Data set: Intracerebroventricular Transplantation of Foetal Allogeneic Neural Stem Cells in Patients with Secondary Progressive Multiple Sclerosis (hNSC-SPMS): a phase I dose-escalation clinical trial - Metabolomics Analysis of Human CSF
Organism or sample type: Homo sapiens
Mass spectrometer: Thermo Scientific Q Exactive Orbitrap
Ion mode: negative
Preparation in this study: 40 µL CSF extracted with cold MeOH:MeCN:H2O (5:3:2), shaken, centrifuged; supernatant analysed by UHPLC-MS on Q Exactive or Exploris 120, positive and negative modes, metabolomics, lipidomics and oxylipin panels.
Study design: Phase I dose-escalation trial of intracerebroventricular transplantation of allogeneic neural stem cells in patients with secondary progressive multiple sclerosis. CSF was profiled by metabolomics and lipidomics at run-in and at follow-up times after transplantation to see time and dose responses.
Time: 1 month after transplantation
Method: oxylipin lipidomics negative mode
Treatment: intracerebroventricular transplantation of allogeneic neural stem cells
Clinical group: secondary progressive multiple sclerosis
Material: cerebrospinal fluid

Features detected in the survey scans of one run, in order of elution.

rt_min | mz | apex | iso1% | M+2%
4.47 | 503.0687 | 1.9e5 | - | -
4.47 | 487.0538 | 9.5e4 | - | -
4.47 | 478.0903 | 7.8e4 | - | -
4.47 | 474.0935 | 5.3e4 | - | -
4.47 | 127.0863 | 2.7e4 | - | -
4.47 | 187.1331 | 2.7e4 | - | -
4.47 | 208.9749 | 2.5e5 | - | -
4.47 | 452.0719 | 2.2e5 | 17 | -
4.47 | 226.9862 | 2.2e5 | - | -
4.47 | 465.0919 | 2.1e5 | 41 | -
4.47 | 350.9704 | 2.1e5 | - | -
4.47 | 527.0197 | 1.9e5 | 30 | -
4.47 | 465.0551 | 1.9e5 | - | -
4.47 | 301.0055 | 1.7e5 | - | -
4.47 | 274.9715 | 1.7e5 | - | -
4.47 | 761.1509 | 1.5e5 | - | -
4.47 | 762.1503 | 1.5e5 | 75 | -
4.47 | 507.1390 | 1.3e5 | 27 | -
4.47 | 363.0421 | 1.2e5 | - | -
4.47 | 244.9971 | 9.7e4 | - | -
4.47 | 641.1072 | 9.4e4 | - | -
4.47 | 488.1079 | 8.5e4 | - | -
4.47 | 483.0589 | 8.3e4 | - | -
4.47 | 489.1098 | 7.6e4 | - | -
4.47 | 469.0435 | 7.6e4 | - | -
4.47 | 653.0881 | 7.4e4 | - | -
4.47 | 667.0474 | 6.9e4 | - | -
4.47 | 525.0549 | 6.7e4 | - | -
4.47 | 473.0291 | 6.5e4 | - | -
4.47 | 634.0144 | 6.2e4 | - | -
4.47 | 431.1235 | 6.0e4 | - | -
4.47 | 128.9583 | 5.7e4 | - | -
4.47 | 491.1073 | 5.3e4 | - | -
4.47 | 668.0474 | 5.0e4 | - | -
4.47 | 507.1034 | 4.9e4 | - | -
4.47 | 145.0858 | 4.8e4 | - | -
4.47 | 349.0085 | 4.8e4 | - | -
4.47 | 434.0101 | 4.5e4 | - | -
4.47 | 102.7793 | 4.3e4 | - | -
4.47 | 284.9741 | 4.2e4 | - | -
4.47 | 467.0550 | 4.0e4 | - | -
4.47 | 323.1686 | 3.5e4 | - | -
4.47 | 114.9327 | 3.2e4 | - | -
4.47 | 183.0109 | 2.8e4 | - | -
4.47 | 161.0445 | 2.6e4 | - | -
4.47 | 185.0421 | 2.6e4 | - | -
4.47 | 134.0460 | 2.3e4 | - | -
4.48 | 453.0370 | 2.9e5 | 25 | -
4.48 | 539.0935 | 2.4e5 | 29 | -
4.48 | 689.1110 | 1.8e5 | 62 | 48
4.48 | 477.0931 | 1.8e5 | - | -
4.48 | 305.9634 | 1.6e5 | - | -
4.48 | 433.0127 | 1.4e5 | - | -
4.48 | 180.9722 | 1.3e5 | - | -
4.48 | 717.1055 | 1.3e5 | 39 | -
4.48 | 306.9609 | 1.0e5 | - | -
4.48 | 302.9852 | 9.7e4 | - | -
4.48 | 287.0442 | 8.6e4 | - | -
4.48 | 348.0103 | 7.6e4 | - | -
4.48 | 569.0666 | 6.7e4 | - | -
4.48 | 565.0180 | 6.6e4 | - | -
4.48 | 390.8778 | 6.4e4 | - | -
4.48 | 233.9237 | 5.7e4 | - | -
4.48 | 465.0733 | 4.9e4 | - | -
4.48 | 205.1074 | 4.4e4 | - | -
4.48 | 302.0049 | 4.3e4 | - | -
4.48 | 391.8794 | 4.3e4 | - | -
4.48 | 458.0499 | 4.2e4 | - | -
4.48 | 535.1338 | 4.1e4 | - | -
4.48 | 133.0494 | 4.1e4 | - | -
4.48 | 378.0208 | 4.0e4 | - | -
4.48 | 154.9951 | 3.7e4 | - | -
4.48 | 519.1397 | 3.6e4 | - | -
4.48 | 215.0044 | 2.7e4 | - | -
4.48 | 388.2746 | 1.8e5 | - | -
4.48 | 701.2520 | 1.4e5 | 71 | 39
4.48 | 417.0705 | 1.3e5 | - | -
4.48 | 376.0416 | 1.3e5 | - | -
4.48 | 491.0895 | 1.1e5 | - | -
4.48 | 171.0264 | 9.5e4 | - | -
4.48 | 505.0511 | 8.0e4 | - | -
4.48 | 434.1343 | 7.8e4 | - | -
4.48 | 525.0386 | 7.2e4 | - | -
4.48 | 389.2876 | 6.1e4 | - | -
4.48 | 485.0543 | 5.4e4 | - | -
4.48 | 503.0484 | 5.3e4 | - | -
4.48 | 655.0686 | 4.8e4 | - | -
4.48 | 526.0402 | 4.3e4 | - | -
4.48 | 570.0676 | 4.2e4 | - | -
4.48 | 405.0880 | 4.2e4 | - | -
4.48 | 559.9869 | 3.5e4 | - | -
4.48 | 303.0021 | 3.1e4 | - | -
4.48 | 201.0373 | 2.7e4 | - | -
4.49 | 501.0510 | 9.7e4 | - | -
4.49 | 102.9554 | 6.0e4 | - | -
4.49 | 159.0652 | 4.3e4 | - | -
4.49 | 504.0706 | 4.1e4 | - | -
4.49 | 369.1268 | 3.8e4 | - | -
4.49 | 505.1245 | 2.8e4 | - | -
4.49 | 132.9222 | 2.3e4 | - | -
4.49 | 227.1648 | 3.6e4 | - | -
4.50 | 523.0613 | 1.5e5 | 42 | -
4.50 | 151.0501 | 3.4e4 | - | -
4.50 | 658.1578 | 3.2e4 | - | -
4.50 | 153.0659 | 2.5e4 | - | -
4.50 | 215.0092 | 2.4e4 | - | -
4.50 | 433.0304 | 2.4e4 | - | -
4.51 | 279.1635 | 2.6e5 | 12 | -
4.51 | 379.1558 | 1.6e5 | 21 | -
4.51 | 451.0227 | 6.9e4 | 42 | -
4.51 | 173.1173 | 4.4e4 | - | -
4.51 | 729.4799 | 2.7e4 | - | -
4.51 | 112.0390 | 2.7e4 | - | -
4.51 | 315.2541 | 2.5e4 | - | -
4.51 | 185.0812 | 2.4e4 | - | -
4.51 | 237.0436 | 2.3e4 | - | -
4.51 | 277.1841 | 2.3e4 | - | -
4.51 | 353.2005 | 1.7e5 | 22 | -
4.51 | 313.2384 | 5.8e4 | - | -
4.51 | 409.2724 | 5.8e4 | - | -
4.51 | 416.3370 | 3.9e4 | - | -
4.51 | 463.0774 | 3.8e4 | - | -
4.51 | 257.2120 | 2.3e4 | - | -
4.51 | 285.2070 | 2.0e4 | - | -
4.52 | 447.0640 | 2.5e5 | 37 | -
4.52 | 479.0181 | 3.5e4 | - | -
4.52 | 204.9398 | 2.4e4 | - | -
4.52 | 571.1114 | 1.9e4 | - | -
4.52 | 409.0214 | 8.4e4 | 27 | 49
4.52 | 423.0442 | 4.2e4 | - | -
4.53 | 313.0430 | 3.1e4 | - | -
4.53 | 270.2155 | 2.6e4 | - | -
4.53 | 595.1212 | 2.1e4 | - | -
4.54 | 271.2278 | 7.2e4 | - | -
4.54 | 414.3221 | 4.8e4 | - | -
4.54 | 192.9281 | 2.0e4 | - | -
4.54 | 421.2264 | 9.2e4 | 27 | -
4.54 | 397.2261 | 8.1e4 | 27 | -
4.54 | 150.0661 | 6.4e4 | - | -
4.54 | 345.1320 | 5.2e4 | - | -
4.54 | 123.0551 | 5.1e4 | - | -
4.54 | 327.0940 | 4.2e4 | - | -
4.54 | 446.0850 | 3.7e4 | - | -
4.54 | 242.9432 | 2.5e4 | - | -
4.54 | 135.0551 | 2.0e4 | - | -
4.54 | 171.0190 | 2.0e4 | - | -
4.54 | 588.3307 | 1.9e4 | - | -
4.55 | 157.0860 | 4.3e4 | - | -
4.55 | 441.2523 | 3.5e4 | - | -
4.55 | 499.0718 | 2.6e4 | - | -
4.55 | 485.2785 | 2.0e4 | - | -
4.55 | 341.2696 | 5.7e4 | - | -
4.55 | 789.4219 | 2.6e4 | - | -
4.55 | 182.0814 | 2.5e4 | - | -
4.56 | 116.9195 | 3.2e4 | - | -
4.56 | 125.0707 | 2.6e4 | - | -
4.56 | 127.0864 | 2.3e4 | - | -
4.56 | 612.3308 | 2.2e4 | - | -
4.56 | 249.9780 | 2.2e4 | - | -
4.56 | 303.9887 | 2.2e4 | - | -
4.56 | 385.2597 | 1.9e4 | - | -
4.57 | 485.0201 | 2.5e4 | - | -
4.57 | 564.3307 | 2.4e4 | - | -
4.57 | 179.0556 | 2.3e4 | - | -
4.57 | 405.0348 | 2.2e4 | - | -
4.58 | 407.2569 | 1.3e5 | 23 | 26
4.59 | 409.2727 | 7.6e4 | 28 | 34
4.59 | 125.0343 | 2.5e4 | - | -
4.59 | 298.2468 | 2.0e4 | - | -
4.60 | 523.0620 | 5.6e4 | - | -
4.60 | 305.1758 | 1.9e5 | 19 | -
4.60 | 160.8917 | 4.2e4 | - | -
4.60 | 373.1630 | 2.5e4 | - | -
4.60 | 503.2863 | 2.5e4 | - | -
4.60 | 118.9256 | 2.3e4 | - | -
4.61 | 307.0471 | 4.8e4 | - | -
4.61 | 156.8938 | 4.3e4 | - | -
4.61 | 233.0279 | 3.4e4 | - | -
4.61 | 291.0160 | 2.7e4 | - | -
4.61 | 577.0856 | 2.3e4 | - | -
4.61 | 229.1440 | 1.9e4 | - | -
4.62 | 136.0504 | 2.1e4 | - | -
4.62 | 300.0429 | 9.9e4 | - | -
4.62 | 316.0568 | 7.2e4 | - | -
4.62 | 317.0541 | 4.9e4 | - | -
4.62 | 425.0709 | 4.4e4 | 29 | -
4.62 | 301.0406 | 4.2e4 | - | -
4.62 | 424.0744 | 3.1e4 | - | -
4.62 | 365.0344 | 2.7e4 | - | -
4.62 | 407.1452 | 2.3e4 | - | -
4.62 | 164.9264 | 2.2e4 | - | -
4.63 | 243.1963 | 1.0e5 | 15 | -
4.63 | 433.0118 | 8.2e4 | - | -
4.63 | 588.3308 | 7.9e4 | 29 | -
4.63 | 143.0451 | 4.0e4 | - | -
4.63 | 524.2778 | 2.9e4 | - | -
4.63 | 199.1696 | 2.5e4 | - | -
4.63 | 335.1172 | 2.3e4 | - | -
4.63 | 297.5798 | 2.2e4 | - | -
4.63 | 173.0297 | 1.9e4 | - | -
4.64 | 479.0172 | 4.9e4 | 43 | -
4.64 | 223.3742 | 2.5e4 | - | -
4.64 | 161.8930 | 2.4e4 | - | -
4.64 | 635.0369 | 2.8e5 | 53 | 70
4.64 | 645.0657 | 2.0e5 | 54 | 43
4.64 | 667.0480 | 1.3e5 | 51 | 36
4.64 | 418.9581 | 1.1e5 | 32 | 22
4.64 | 759.0432 | 5.5e4 | 62 | 53
4.64 | 576.9969 | 5.3e4 | 49 | 26
4.64 | 159.8928 | 4.2e4 | - | -
4.64 | 683.0927 | 2.6e4 | 51 | -
4.64 | 222.6797 | 2.5e4 | - | -
4.64 | 159.0084 | 2.3e4 | - | -
4.64 | 582.0499 | 2.0e4 | - | -
4.64 | 735.0352 | 1.9e4 | - | -
4.65 | 689.0923 | 6.9e4 | 44 | 33
4.65 | 662.0556 | 3.8e4 | 46 | -
4.65 | 713.0529 | 3.4e4 | - | -
4.65 | 581.0493 | 3.2e4 | - | -
4.65 | 535.3119 | 2.0e4 | - | -
4.66 | 205.1591 | 5.7e4 | - | -
4.66 | 289.9368 | 1.9e4 | - | -
4.66 | 501.0691 | 2.0e4 | - | -
4.67 | 564.3307 | 1.3e5 | 34 | -
4.67 | 449.0977 | 2.6e4 | - | -
4.67 | 632.3177 | 2.0e4 | - | -
4.68 | 241.0387 | 2.4e5 | - | -
4.68 | 573.0906 | 1.5e5 | 46 | 63
4.68 | 537.1141 | 5.8e4 | 46 | 31
4.68 | 403.0919 | 4.7e4 | 31 | -
4.68 | 627.1461 | 3.4e4 | 52 | 40
4.68 | 242.0377 | 3.2e4 | - | -
4.68 | 243.0355 | 2.7e4 | - | -
4.68 | 367.0136 | 1.9e4 | - | -
4.68 | 149.0957 | 1.9e4 | - | -
4.68 | 379.1889 | 3.7e4 | - | -
4.69 | 505.0515 | 8.8e4 | - | -
4.69 | 323.1899 | 7.3e4 | 18 | -
4.69 | 527.0203 | 5.0e4 | 42 | -
4.69 | 378.2761 | 4.3e4 | - | -
4.69 | 399.2750 | 3.5e4 | - | -
4.70 | 335.1899 | 1.3e5 | 15 | 14
4.70 | 560.3805 | 2.6e4 | - | -
4.70 | 495.0489 | 2.5e5 | 40 | 27
4.70 | 299.2591 | 1.7e5 | 21 | -
4.70 | 449.0432 | 9.0e4 | 35 | -
4.70 | 485.0200 | 4.4e4 | 30 | 62
4.70 | 216.1236 | 2.6e4 | - | -
4.70 | 367.2456 | 2.6e4 | - | -
4.72 | 259.1189 | 4.9e4 | - | -
4.72 | 389.0411 | 4.6e4 | 28 | -
4.72 | 345.2283 | 2.2e4 | - | -
4.72 | 115.9194 | 2.3e5 | - | -
4.72 | 493.0694 | 1.6e5 | 40 | 25
4.72 | 483.0407 | 2.9e4 | - | -
4.73 | 327.2541 | 2.2e4 | - | -
4.74 | 398.3274 | 2.8e4 | - | -
4.75 | 499.0719 | 4.2e4 | 41 | 58
4.75 | 509.1002 | 3.2e4 | 40 | -
4.75 | 153.1022 | 2.4e4 | - | -
4.75 | 327.1905 | 5.1e4 | - | -
4.76 | 393.1718 | 1.5e5 | 26 | -
4.76 | 327.1801 | 1.1e5 | - | -
4.76 | 635.4255 | 4.4e4 | 33 | -
4.76 | 383.1428 | 2.8e4 | - | -
4.77 | 283.2643 | 4.1e4 | - | -
4.77 | 653.3015 | 3.6e4 | - | -
4.77 | 367.2162 | 3.2e4 | - | -
4.77 | 559.0385 | 3.0e4 | - | -
4.77 | 361.1666 | 2.9e4 | - | -
4.77 | 451.0226 | 2.7e4 | - | -
4.77 | 627.4957 | 2.4e4 | - | -
4.77 | 158.8921 | 2.4e4 | - | -
4.77 | 295.1750 | 2.3e4 | - | -
4.77 | 585.4486 | 2.3e4 | - | -
4.77 | 295.0315 | 2.2e4 | - | -
4.77 | 569.0674 | 2.1e4 | - | -
4.77 | 271.2279 | 1.0e5 | 19 | -
4.77 | 649.0890 | 3.7e4 | 65 | 68
4.77 | 331.2124 | 3.5e4 | - | -
4.78 | 659.1178 | 1.1e5 | 52 | 40
4.78 | 525.0409 | 7.0e4 | - | -
4.78 | 434.9911 | 2.5e4 | - | -
4.78 | 527.0389 | 2.2e4 | - | -
4.79 | 583.0285 | 2.7e4 | 55 | -
4.79 | 583.4330 | 1.9e4 | - | -
4.79 | 453.0914 | 4.0e4 | - | -
4.79 | 165.0658 | 2.0e4 | - | -
4.80 | 331.0526 | 2.9e5 | 23 | -
4.80 | 313.0423 | 1.9e5 | - | -
4.80 | 407.0862 | 1.9e5 | 19 | -
4.80 | 493.1240 | 1.3e5 | 32 | -
4.80 | 671.4168 | 1.1e5 | 43 | -
4.80 | 685.1153 | 7.6e4 | 61 | -
4.80 | 339.2904 | 7.6e4 | - | -
4.80 | 471.0798 | 3.7e4 | - | -
4.80 | 317.1970 | 3.1e4 | - | -
4.80 | 595.1001 | 2.8e4 | - | -
4.80 | 315.0388 | 2.4e4 | - | -
4.81 | 403.9362 | 6.9e4 | - | -
4.81 | 359.0473 | 3.6e4 | - | -
4.81 | 387.0610 | 8.5e4 | - | -
4.82 | 613.0758 | 1.7e5 | - | -
4.82 | 358.9930 | 1.3e5 | - | -
4.82 | 502.0878 | 1.2e5 | - | -
4.82 | 221.0484 | 1.8e5 | - | -
4.82 | 593.4530 | 1.3e5 | - | -
4.82 | 224.6718 | 1.3e5 | - | -
4.82 | 297.2435 | 1.2e5 | - | -
4.83 | 210.0659 | 3.0e5 | - | -
4.83 | 226.0067 | 2.5e5 | - | -
4.83 | 147.0291 | 1.9e5 | - | -
4.83 | 207.0868 | 1.8e5 | - | -
4.83 | 133.9847 | 1.8e5 | - | -
4.83 | 285.0824 | 1.7e5 | - | -
4.83 | 242.0385 | 1.7e5 | - | -
4.83 | 118.9611 | 1.5e5 | - | -
4.83 | 433.0115 | 1.5e5 | - | -
4.83 | 222.3181 | 1.3e5 | - | -
4.83 | 240.6653 | 1.2e5 | - | -
4.83 | 431.0326 | 1.2e5 | - | -
4.83 | 540.3305 | 1.1e5 | - | -
4.83 | 192.9803 | 1.1e5 | - | -
4.83 | 156.9799 | 9.3e4 | - | -
4.83 | 115.0387 | 7.2e4 | - | -
4.83 | 223.6775 | 2.4e5 | - | -
4.83 | 169.0335 | 2.1e5 | - | -
4.83 | 551.1474 | 2.0e5 | - | -
4.83 | 239.6702 | 1.3e5 | - | -
4.83 | 243.0353 | 1.2e5 | - | -
4.83 | 284.0851 | 1.1e5 | - | -
4.83 | 158.9775 | 1.1e5 | - | -
4.83 | 126.0547 | 9.7e4 | - | -
4.83 | 213.0427 | 8.6e4 | - | -
4.84 | 357.0137 | 2.3e5 | - | -
4.84 | 137.0263 | 1.6e5 | - | -
4.84 | 152.9670 | 7.3e4 | - | -
4.85 | 377.2728 | 3.0e5 | - | -
4.85 | 553.1267 | 3.0e5 | 34 | -
4.85 | 271.0127 | 2.5e5 | - | -
4.85 | 377.0386 | 1.9e5 | - | -
4.85 | 152.0085 | 1.5e5 | - | -
4.85 | 449.0439 | 1.1e5 | - | -
4.85 | 526.0904 | 9.2e4 | - | -
4.85 | 282.9945 | 1.7e5 | - | -
4.85 | 393.1718 | 9.6e4 | - | -
4.85 | 150.0662 | 7.7e4 | - | -
4.86 | 149.1986 | 1.4e5 | - | -
4.86 | 656.1599 | 1.2e5 | - | -
4.86 | 437.0792 | 7.3e4 | - | -
4.86 | 443.3490 | 5.3e4 | - | -
4.86 | 145.0494 | 4.7e4 | - | -
4.86 | 659.0268 | 1.5e5 | 34 | 35
4.86 | 213.1490 | 6.3e4 | - | -
4.86 | 730.1790 | 4.9e4 | - | -
4.86 | 358.9929 | 4.5e4 | - | -
4.86 | 143.0451 | 4.5e4 | - | -
4.86 | 128.0341 | 3.2e4 | - | -
4.87 | 135.0470 | 2.0e5 | - | -
4.87 | 505.0518 | 8.5e4 | - | -
4.87 | 436.0824 | 7.9e4 | - | -
4.87 | 210.0702 | 7.2e4 | - | -
4.87 | 375.0244 | 6.9e4 | - | -
4.87 | 157.0859 | 5.7e4 | - | -
4.87 | 267.1573 | 5.6e4 | - | -
4.87 | 316.9479 | 4.7e4 | - | -
4.87 | 146.9819 | 4.6e4 | - | -
4.87 | 432.0323 | 4.2e4 | - | -
4.87 | 156.8938 | 4.0e4 | - | -
4.87 | 315.0579 | 3.0e5 | 17 | -
4.87 | 423.0740 | 1.6e5 | 29 | 63
4.87 | 614.0761 | 1.1e5 | 45 | -
4.87 | 511.2336 | 8.2e4 | - | -
4.87 | 594.1224 | 5.3e4 | - | -
4.87 | 203.0593 | 5.1e4 | - | -
4.87 | 199.1332 | 4.1e4 | - | -
4.87 | 744.1408 | 3.1e4 | - | -
4.87 | 159.1016 | 2.7e4 | - | -
4.87 | 425.0538 | 2.6e4 | - | -
4.88 | 312.1721 | 7.3e4 | - | -
4.88 | 157.0972 | 2.9e4 | - | -
4.88 | 300.0254 | 1.6e5 | - | -
4.88 | 301.0230 | 1.3e5 | - | -
4.88 | 299.2587 | 9.4e4 | - | -
4.88 | 398.3271 | 6.2e4 | - | -
4.88 | 120.0554 | 6.1e4 | - | -
4.88 | 289.1657 | 5.0e4 | - | -
4.88 | 561.0397 | 1.9e4 | - | -
4.89 | 249.1493 | 6.5e4 | - | -
4.89 | 586.9873 | 3.4e4 | - | -
4.89 | 160.9728 | 3.0e4 | - | -
4.89 | 429.2972 | 2.8e4 | - | -
4.89 | 114.9327 | 2.7e4 | - | -
4.89 | 327.1902 | 2.4e4 | - | -
4.89 | 197.0925 | 1.9e4 | - | -
4.90 | 227.0037 | 1.4e5 | - | -
4.90 | 239.4488 | 9.5e4 | - | -
4.90 | 101.9323 | 3.1e4 | - | -
4.90 | 125.0343 | 2.8e4 | - | -
4.90 | 161.8930 | 2.8e4 | - | -
